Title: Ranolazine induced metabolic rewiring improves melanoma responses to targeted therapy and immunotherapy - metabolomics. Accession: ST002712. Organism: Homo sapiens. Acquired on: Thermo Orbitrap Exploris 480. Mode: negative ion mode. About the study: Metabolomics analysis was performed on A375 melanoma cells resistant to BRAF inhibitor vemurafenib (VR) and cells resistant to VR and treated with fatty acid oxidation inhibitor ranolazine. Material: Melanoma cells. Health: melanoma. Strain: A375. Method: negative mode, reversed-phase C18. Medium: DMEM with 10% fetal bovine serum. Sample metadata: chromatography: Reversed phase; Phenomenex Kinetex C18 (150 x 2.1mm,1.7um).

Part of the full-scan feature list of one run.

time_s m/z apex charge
204 106.041 1.6e5 -
204 411.234 5.1e4 -
205 417.298 8.4e4 -
205 99.926 8.8e4 -
205 133.992 7.1e4 -
205 377.299 5.3e4 -
205 453.271 5.2e4 -
205 485.272 3.7e5 1
205 391.315 3.2e5 -
205 397.254 2.3e5 1
205 194.049 2.0e5 -
205 392.309 1.4e5 -
205 655.456 1.3e5 -
205 145.051 1.2e5 -
205 418.344 9.5e4 -
205 756.529 9.4e4 -
205 570.331 9.3e4 -
205 430.216 6.9e4 -
205 468.290 6.1e4 -
205 65.260 5.7e4 -
205 793.558 5.2e4 -
206 863.566 4.3e5 1
206 823.645 1.8e5 1
206 837.548 1.1e5 -
206 612.384 7.2e4 -
206 732.438 6.0e4 1
206 597.350 5.7e4 -
206 914.584 5.6e4 -
206 277.184 5.5e4 -
206 758.528 5.1e4 -
206 479.118 5.0e4 -
206 399.252 8.5e4 -
206 753.548 4.9e4 -
207 449.340 6.0e5 1
207 589.336 4.8e5 -
207 443.242 4.7e5 -
207 653.459 4.0e5 1
207 569.329 3.4e5 -
207 429.213 3.4e5 -
207 614.358 3.3e5 1
207 821.647 2.8e5 1
207 445.239 2.0e5 -
207 755.527 1.9e5 -
207 441.263 1.8e5 -
207 571.326 1.3e5 -
207 535.413 1.1e5 -
207 515.282 9.7e4 -
207 757.525 9.0e4 -
207 572.482 8.7e4 -
207 656.459 8.1e4 -
207 585.360 7.9e4 -
207 712.492 7.4e4 -
207 838.560 6.5e4 -
207 389.325 5.8e4 -
207 538.377 5.6e4 -
207 116.035 5.3e4 -
207 279.127 5.1e4 -
207 172.958 5.0e4 -
207 470.261 8.9e4 -
207 459.369 5.9e4 -
207 112.986 6.7e5 -
207 473.385 5.4e5 1
207 143.991 1.5e5 -
207 444.245 6.8e4 -
208 135.895 3.2e5 -
208 157.051 2.3e5 -
208 68.996 1.1e5 -
208 135.971 8.3e4 -
208 112.986 6.7e5 -
208 424.274 5.2e4 -
209 146.966 1.0e5 -
210 128.010 4.4e5 -
210 248.080 6.3e4 -
210 160.937 5.2e4 -
210 366.250 1.0e5 -
210 302.073 6.9e4 -
210 145.052 2.5e5 -
211 365.247 5.2e5 -
211 429.213 2.2e5 -
211 596.348 1.1e5 -
211 366.222 1.0e5 -
211 680.478 9.9e4 -
211 544.450 8.7e4 -
211 598.497 7.9e4 -
211 389.326 7.7e4 -
211 865.572 7.3e4 -
211 848.666 7.2e4 -
211 121.944 5.5e4 -
211 631.341 3.2e5 1
211 655.385 2.9e5 1
211 704.569 2.2e5 1
211 369.301 7.8e4 -
211 418.344 5.7e4 -
211 168.989 5.0e4 -
211 106.041 3.2e5 -
211 641.370 6.1e4 1
212 65.015 5.6e5 -
212 66.010 1.6e5 -
212 68.014 1.5e5 -
212 171.067 1.4e5 -
212 119.035 5.8e4 -
212 658.360 8.0e4 -
212 128.010 4.3e5 -
212 367.244 1.6e5 -
212 446.170 1.0e5 -
213 392.284 6.8e4 -
213 227.398 1.4e5 -
214 119.947 1.5e5 -
214 196.029 8.6e4 -
214 822.186 1.0e5 -
214 145.052 2.0e5 -
215 239.060 4.8e5 1
215 793.168 3.6e5 1
215 820.187 1.6e5 1
215 94.925 1.1e5 -
215 313.079 8.5e4 -
215 165.041 2.8e5 -
215 216.854 2.4e5 -
215 161.914 2.4e5 -
215 223.028 1.8e5 -
215 240.059 6.5e4 -
215 585.529 6.4e4 -
215 687.579 6.1e4 -
215 823.185 5.2e4 -
216 215.033 5.7e4 -
216 135.895 6.0e5 -
216 112.986 5.6e5 -
216 132.900 2.4e5 -
216 407.293 1.8e5 1
216 137.892 1.7e5 -
216 92.928 1.5e5 -
216 501.416 1.6e5 1
216 431.338 1.6e5 1
216 138.890 5.0e4 -
217 477.372 2.6e5 1
217 118.970 1.2e5 -
217 339.327 8.9e4 -
218 65.015 5.3e5 -
218 157.052 3.6e5 -
218 171.067 2.2e5 -
218 66.010 1.5e5 -
218 95.025 9.6e4 -
218 119.036 8.2e4 -
218 153.869 8.1e4 -
218 201.958 8.0e4 -
218 642.576 7.9e4 -
218 256.997 7.6e4 -
218 69.009 6.9e4 -
218 401.141 6.6e4 -
218 217.854 6.0e4 -
218 155.866 5.9e4 -
218 159.939 3.4e5 -
218 227.399 2.3e5 -
218 134.897 9.1e4 -
218 273.075 8.6e4 -
218 344.175 7.3e4 -
218 381.249 4.9e4 -
218 70.816 6.1e4 -
219 641.573 2.0e5 -
219 277.051 3.2e5 -
219 156.945 1.2e5 -
219 160.938 9.3e4 -
219 567.536 3.9e5 1
219 319.241 3.7e5 1
219 345.282 5.5e4 -
220 366.269 6.4e5 1
220 445.372 4.5e5 1
220 341.223 2.6e5 1
220 589.518 2.0e5 1
220 329.270 1.5e5 -
220 351.252 1.2e5 -
220 276.054 9.6e4 -
220 342.173 8.3e4 -
220 70.816 7.7e4 -
220 68.174 6.0e4 -
220 757.657 2.7e5 1
220 523.349 1.9e5 1
220 227.401 1.8e5 -
220 589.469 1.5e5 1
220 513.355 8.8e4 -
220 368.241 7.4e4 -
220 681.553 5.8e4 -
220 419.151 2.9e5 1
220 367.270 7.1e4 -
220 229.067 6.5e4 -
220 347.094 6.3e4 -
221 879.636 1.5e5 1
221 429.213 1.2e5 -
221 487.268 7.3e4 -
221 669.298 6.7e4 -
222 713.300 3.5e5 1
222 309.280 2.5e5 1
222 658.360 2.2e5 1
222 642.373 1.1e5 -
222 72.821 5.5e4 -
222 70.149 5.0e4 -
223 87.009 5.1e5 -
223 100.004 9.4e4 -
223 116.931 1.7e5 -
223 116.926 1.6e5 -
